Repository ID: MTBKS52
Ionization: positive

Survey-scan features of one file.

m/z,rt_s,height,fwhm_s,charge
168.069,257,2.5e1,4,-
651.093,258,5.6e1,5,-
946.645,258,2.2e1,3,-
1785.500,258,6.0e1,2,-
1191.337,258,2.9e1,3,-
325.046,258,2.2e1,5,-
601.094,258,2.0e1,3,-
1806.476,258,1.9e1,3,1
436.210,258,1.7e1,3,-
1247.249,259,3.2e1,3,-
1061.529,259,2.5e1,3,-
601.007,259,2.3e1,3,-
633.125,259,5.5e1,6,-
529.042,259,4.4e1,4,1
690.100,259,1.7e1,4,-
594.153,260,4.5e1,4,-
694.075,260,1.7e1,6,-
577.154,260,6.2e1,6,-
287.056,261,2.3e1,4,-
111.986,261,1.6e1,5,-
354.082,262,2.5e1,2,-
113.966,262,5.6e1,6,1
186.959,262,2.7e1,5,-
665.261,262,2.5e1,2,-
112.017,262,1.5e1,4,-
608.958,263,3.0e1,5,3
186.955,263,2.2e1,6,-
302.206,263,2.0e1,3,-
449.114,263,3.0e1,5,-
617.332,263,1.6e1,4,-
520.334,264,3.7e1,3,-
355.103,264,3.2e1,3,-
365.143,264,2.3e1,2,-
612.164,264,2.2e1,5,-
202.089,264,1.8e1,4,-
197.082,264,6.9e1,4,-
105.034,264,4.8e1,3,-
664.076,264,4.8e1,2,-
1567.303,264,4.8e1,2,-
1515.400,264,4.1e1,3,-
536.223,264,2.2e1,4,-
755.182,265,6.9e1,3,-
337.063,265,4.6e1,3,-
773.204,265,2.5e1,4,-
1271.334,266,6.5e1,4,-
630.716,266,4.7e1,3,-
285.173,266,2.4e1,2,-
1251.356,266,2.2e1,3,-
841.122,266,5.7e1,4,-
680.103,266,5.1e1,5,-
663.127,266,4.9e1,5,-
1927.428,266,3.9e1,3,-
802.204,266,3.6e1,6,-
651.624,266,3.0e1,3,-
1467.301,266,2.7e1,2,-
657.179,266,2.4e1,5,-
558.048,266,2.3e1,4,-
626.447,267,6.0e1,4,-
624.158,267,5.8e1,5,-
1464.302,267,5.1e1,4,1
821.212,267,1.6e1,4,-
785.196,267,4.2e1,4,-
649.153,267,3.1e1,4,-
1306.284,267,2.4e1,3,-
768.096,267,2.1e1,3,-
835.190,267,1.8e1,5,-
337.055,268,2.6e1,4,-
804.765,268,2.4e1,4,3
468.234,269,4.5e1,4,-
804.094,269,3.3e1,3,1
177.056,269,1.4e1,4,-
128.953,269,4.8e1,5,-
112.018,269,2.4e1,14,-
536.236,269,2.3e1,3,-
779.194,269,1.8e1,4,-
611.166,270,6.3e1,16,-
346.232,270,2.1e1,3,-
111.989,270,1.5e1,4,-
496.218,270,6.3e1,3,-
186.957,271,3.0e1,4,-
374.230,272,6.6e1,3,-
318.180,272,2.4e1,3,-
463.117,272,2.4e1,6,-
578.161,272,2.0e1,5,-
130.968,272,6.2e1,16,-
597.181,272,5.7e1,3,-
566.160,272,2.4e1,4,-
171.993,273,1.6e1,4,-
598.166,273,1.6e1,4,-
594.628,273,2.0e1,2,-
455.097,274,4.4e1,3,-
711.175,274,3.4e1,3,-
480.216,274,2.2e1,5,-
496.224,275,6.3e1,4,-
423.124,275,5.1e1,2,-
627.183,275,3.3e1,6,-
612.171,275,2.1e1,6,-
771.704,276,2.7e1,2,-
344.255,276,2.4e1,4,-
112.014,276,2.2e1,6,-
337.057,276,1.7e1,6,-
610.193,276,3.8e1,3,-
141.960,277,4.4e1,15,-
143.120,277,2.1e1,4,-
163.132,277,6.3e1,4,-
462.271,277,2.7e1,3,-
363.141,278,7.1e1,2,-
186.962,278,3.4e1,5,-
356.229,278,5.5e1,5,1
370.242,278,5.4e1,3,-
683.160,279,1.5e1,4,-
669.165,280,6.6e1,3,-
233.084,280,4.5e1,3,-
578.153,280,2.9e1,6,-
817.225,280,1.8e1,3,-
111.985,280,1.7e1,7,-
671.184,280,1.6e1,4,-
559.162,280,4.9e1,4,-
193.087,280,4.7e1,4,-
342.137,281,3.6e1,4,-
137.061,281,4.2e1,4,-
627.197,282,1.6e1,5,-
110.018,282,1.5e1,17,-
613.354,282,1.5e1,2,-
289.989,283,4.7e1,3,-
447.129,283,5.4e1,4,-
589.181,283,2.7e1,2,-
186.955,284,2.2e1,4,-
735.903,284,1.9e1,3,-
371.154,285,1.6e1,5,-
287.057,285,2.9e1,3,-
344.253,286,5.7e1,3,-
141.963,286,4.3e1,9,-
115.964,286,1.6e1,2,-
802.236,287,4.7e1,3,-
112.020,287,1.6e1,5,-
843.196,287,1.6e1,5,-
626.176,287,2.8e1,3,-
340.078,287,2.5e1,4,-
285.171,288,2.2e1,3,-
325.103,288,1.7e1,4,-
626.300,288,1.5e1,3,-
581.142,289,1.5e1,5,-
186.957,290,3.1e1,9,-
758.021,290,6.4e1,4,3
933.238,291,1.4e1,5,-
417.174,291,6.3e1,3,-
1654.352,291,4.9e1,2,-
833.217,291,4.3e1,3,-
828.177,291,3.6e1,3,-
428.072,291,3.2e1,5,-
808.167,291,1.8e1,4,-
129.128,291,1.7e1,2,-
1625.356,292,5.8e1,4,1
165.056,292,2.9e1,4,-
812.683,292,2.8e1,4,2
817.222,292,2.2e1,3,-
814.201,292,1.7e1,5,-
1535.371,293,4.4e1,4,-
1233.325,293,3.9e1,4,-
1513.429,293,3.5e1,3,-
1567.322,293,2.6e1,3,-
797.123,293,2.3e1,4,-
814.176,293,1.7e1,5,-
796.138,293,2.6e1,4,-
778.124,293,2.2e1,4,-
195.067,293,2.0e1,3,-
757.181,293,1.6e1,5,-
777.564,294,4.7e1,3,-
648.067,294,4.3e1,5,-
1597.354,294,3.9e1,4,-
1544.442,294,3.1e1,4,-
414.062,294,1.8e1,5,-
798.160,294,5.7e1,5,-
797.668,294,5.3e1,5,2
1563.412,294,3.9e1,4,-
787.211,294,2.9e1,5,-
819.215,294,2.0e1,5,-
798.664,294,1.9e1,3,-
875.224,294,1.8e1,4,-
413.067,295,4.3e1,3,-
785.184,295,3.5e1,6,-
829.135,295,2.0e1,4,-
413.561,295,1.9e1,5,-
658.209,295,1.7e1,3,-
547.125,296,2.9e1,2,-
729.507,296,2.6e1,5,-
729.853,296,1.5e1,7,-
677.181,296,5.5e1,3,-
946.289,296,3.0e1,3,-
625.177,297,4.5e1,8,-
596.170,297,3.6e1,7,-
127.039,297,1.8e1,3,-
110.019,297,1.7e1,13,-
321.064,297,2.8e1,4,-
207.068,298,4.9e1,4,-
717.202,298,2.8e1,4,-
273.169,298,2.3e1,5,-
568.183,299,2.8e1,4,-
624.281,299,1.9e1,9,-
493.257,299,1.6e1,4,-
186.962,299,3.0e1,5,-
325.111,299,2.4e1,3,-
487.210,301,2.4e1,3,-
515.177,301,3.1e1,3,-
189.093,302,2.0e1,3,-
169.979,302,1.7e1,12,-
594.261,302,4.0e1,5,-
819.725,302,2.7e1,2,-
693.128,302,2.5e1,3,-
736.131,302,1.5e1,4,-
738.111,303,5.4e1,3,-
437.145,303,2.1e1,3,-
493.139,303,4.5e1,6,-
823.991,303,1.5e1,4,-
565.160,304,3.5e1,3,-
331.082,304,4.6e1,5,-
589.188,304,3.0e1,4,-
111.985,304,2.8e1,13,-
561.163,304,2.6e1,3,-
629.188,304,1.6e1,5,-
463.118,305,1.7e1,4,-
478.113,307,3.4e1,3,-
442.229,307,3.0e1,3,-
127.038,307,2.8e1,2,-
307.105,307,4.3e1,4,-
307.101,308,4.6e1,5,-
358.274,308,3.9e1,4,-
177.055,308,3.4e1,3,-
838.406,308,2.8e1,4,3
765.197,308,1.7e1,3,-
569.179,309,4.6e1,3,-
552.261,309,3.9e1,5,-
875.255,309,2.7e1,3,-
876.247,309,1.8e1,4,-
793.198,311,5.2e1,5,-
824.139,311,3.3e1,5,-
588.326,311,6.2e1,4,-
825.120,311,2.0e1,5,-
115.963,311,1.7e1,11,-
771.719,312,2.2e1,3,-
336.185,312,1.7e1,5,-
799.173,313,4.8e1,4,-
283.154,313,3.4e1,4,-
800.189,313,2.6e1,4,-
341.145,313,4.3e1,4,-
186.958,313,3.7e1,10,-
323.131,313,2.3e1,3,-
191.145,314,4.7e1,3,-
394.195,314,1.8e1,2,-
748.247,314,1.6e1,4,-
802.259,315,3.0e1,3,-
757.188,315,2.5e1,5,-
449.108,315,1.9e1,5,-
778.266,315,1.6e1,3,-
757.206,315,2.2e1,7,-
105.033,316,4.4e1,3,-
111.987,316,1.7e1,8,-
263.975,316,5.6e1,3,-
401.158,317,3.2e1,6,-
891.194,317,2.6e1,3,-
634.075,318,2.0e1,6,-
589.076,318,3.1e1,5,-
772.228,318,2.8e1,6,-
1243.404,318,2.1e1,2,-
766.306,318,1.9e1,3,-
525.127,319,5.4e1,3,-
1478.392,319,3.1e1,3,-
983.238,319,2.7e1,4,-
509.123,319,2.6e1,5,-
1017.245,319,2.5e1,4,-
633.075,319,2.3e1,7,-
1043.188,319,2.2e1,4,-
522.245,319,5.1e1,7,-
758.183,319,3.5e1,4,-
1533.308,319,3.5e1,4,-
1023.209,319,1.9e1,3,-
829.178,320,5.8e1,5,-
1041.192,320,4.4e1,4,-
1500.358,320,3.0e1,3,-
593.063,320,2.9e1,5,-
509.140,320,2.6e1,5,-
565.167,320,2.3e1,4,-
629.095,320,1.4e1,3,-
402.252,321,3.0e1,3,-
215.190,321,1.5e1,3,-
416.267,321,3.7e1,3,-
301.072,321,2.4e1,3,-
133.103,322,6.3e1,4,-
845.207,322,3.3e1,4,-
137.098,322,3.1e1,3,-
730.199,322,2.6e1,4,-
507.107,322,1.6e1,4,-
948.133,322,1.5e1,5,-
520.228,324,5.5e1,8,-
185.117,324,3.1e1,3,-
867.275,325,1.7e1,6,-
741.221,325,2.7e1,5,-
479.128,325,1.7e1,5,-
347.079,326,2.6e1,3,-
449.111,326,2.4e1,4,-
775.219,328,4.7e1,3,-
684.193,328,4.1e1,4,-
158.006,328,1.7e1,5,-
741.204,328,3.7e1,3,-
491.117,329,4.5e1,5,-
283.158,329,4.4e1,4,-
492.127,330,1.8e1,4,-
805.252,330,2.5e1,3,-
845.196,330,1.8e1,4,-
130.968,331,6.3e1,14,-
112.016,331,2.0e1,20,-
625.178,331,1.9e1,6,-
740.254,331,3.1e1,3,-
747.208,332,2.6e1,4,-
332.085,332,2.3e1,4,-
191.106,332,2.1e1,2,-
401.155,332,2.0e1,3,-
754.257,333,6.8e1,3,-
495.147,333,6.1e1,4,-
671.206,333,5.7e1,4,1
681.202,333,4.0e1,4,-
610.290,333,2.1e1,4,-
790.158,333,2.0e1,3,-
609.273,333,6.4e1,3,-
711.197,334,4.7e1,5,-
890.071,334,1.4e1,4,-
835.266,335,7.0e1,3,-
511.175,335,2.7e1,4,-
890.318,335,1.6e1,5,-
141.961,335,5.0e1,41,-
635.287,336,3.2e1,3,-
837.266,336,1.5e1,4,-
666.228,336,2.6e1,4,-
667.205,336,2.1e1,8,-
891.072,336,1.4e1,4,-
177.057,337,1.5e1,14,-
112.019,338,1.9e1,3,-
111.019,338,5.0e1,58,-
169.979,338,2.0e1,12,-
743.221,339,2.4e1,4,-
890.812,339,1.6e1,4,-
186.959,339,4.1e1,23,-
491.119,339,2.1e1,6,-
890.580,339,1.9e1,9,-
997.295,340,2.4e1,4,-
769.203,341,6.1e1,3,1
772.234,341,2.8e1,4,-
112.015,341,2.2e1,5,-
115.967,342,1.6e1,8,-
437.164,342,3.4e1,4,1
659.172,343,6.0e1,3,-
494.127,343,2.2e1,5,-
510.117,343,1.8e1,3,-
154.997,343,1.8e1,4,-
791.280,343,1.8e1,3,-
431.197,344,5.7e1,5,-
769.208,345,5.3e1,4,-
458.726,345,1.6e1,3,-
128.953,346,6.0e1,59,-
461.197,346,4.8e1,6,-
681.205,346,3.2e1,3,-
916.454,346,2.0e1,4,-
821.274,347,1.9e1,3,-
111.983,348,2.6e1,16,-
549.133,348,2.7e1,3,-
430.006,348,2.2e1,4,-
332.091,348,1.9e1,5,-
1152.316,349,1.9e1,5,-
581.161,350,2.1e1,5,-
559.166,350,1.7e1,3,-
558.172,351,6.3e1,4,-
429.163,351,1.9e1,4,-
159.967,351,1.5e1,12,-
468.236,351,5.2e1,4,-
219.103,351,4.9e1,4,-
154.994,351,1.9e1,3,-
169.974,351,1.9e1,8,-
141.962,353,5.0e1,22,-
227.027,353,4.2e1,3,-
115.967,354,1.8e1,8,-
110.017,354,1.9e1,36,-
111.988,354,1.8e1,3,-
831.235,355,5.2e1,3,-
791.278,355,2.4e1,4,-
237.958,356,5.5e1,4,-
329.981,356,5.0e1,4,-
121.031,356,3.2e1,3,-
719.361,356,1.5e1,4,-
139.038,356,5.4e1,4,-
527.157,356,2.7e1,4,-
154.990,358,2.2e1,5,-
111.019,358,5.3e1,11,-
1469.922,358,1.5e1,4,-
853.322,358,1.4e1,4,-
687.189,360,3.0e1,4,-
112.017,360,2.5e1,26,-
805.227,360,1.7e1,3,-
745.209,361,3.6e1,5,-
285.165,361,3.1e1,5,-
